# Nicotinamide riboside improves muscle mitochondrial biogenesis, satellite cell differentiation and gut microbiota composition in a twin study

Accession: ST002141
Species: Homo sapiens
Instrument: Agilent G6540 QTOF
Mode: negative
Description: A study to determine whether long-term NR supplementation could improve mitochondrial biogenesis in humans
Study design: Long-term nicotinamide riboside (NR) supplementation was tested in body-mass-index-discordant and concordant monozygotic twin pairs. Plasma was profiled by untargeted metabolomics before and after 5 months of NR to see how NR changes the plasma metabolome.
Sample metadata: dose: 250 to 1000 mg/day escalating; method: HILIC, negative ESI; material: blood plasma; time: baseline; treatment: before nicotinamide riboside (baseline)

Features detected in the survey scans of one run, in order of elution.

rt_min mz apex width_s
8.51 268.989 1.0e3 6
8.51 256.987 7.8e2 28
8.52 268.985 1.1e3 7
8.52 522.997 7.7e2 12
8.54 356.996 1.1e3 30
8.56 402.998 7.8e2 6
8.58 458.991 8.8e2 36
8.60 324.991 9.7e2 25
8.61 376.993 8.1e2 7
8.61 508.997 8.0e2 7
8.61 562.998 7.8e2 30
8.63 430.992 7.6e2 6
8.64 318.985 1.0e3 8
8.64 391.001 9.4e2 13
8.64 456.993 8.2e2 10
8.64 540.995 7.6e2 5
8.66 468.994 8.4e2 24
8.68 422.999 8.8e2 6
8.69 358.995 1.1e3 12
8.70 482.995 8.2e2 29
8.71 508.996 8.9e2 5
8.71 440.993 8.5e2 12
8.71 341.000 8.2e2 15
8.71 430.997 8.1e2 11
8.71 500.997 8.0e2 31
8.72 408.995 1.0e3 23
8.74 484.995 8.4e2 16
8.74 286.983 8.2e2 7
8.74 572.998 8.1e2 10
8.74 372.999 7.9e2 6
8.74 539.003 7.6e2 6
8.78 308.997 9.2e2 22
8.78 350.992 8.9e2 43
8.78 554.994 8.6e2 4
8.78 587.000 8.3e2 17
8.78 711.007 8.0e2 10
8.80 294.984 7.8e2 10
8.81 490.995 1.0e3 18
8.81 374.990 1.0e3 9
8.81 240.991 7.6e2 13
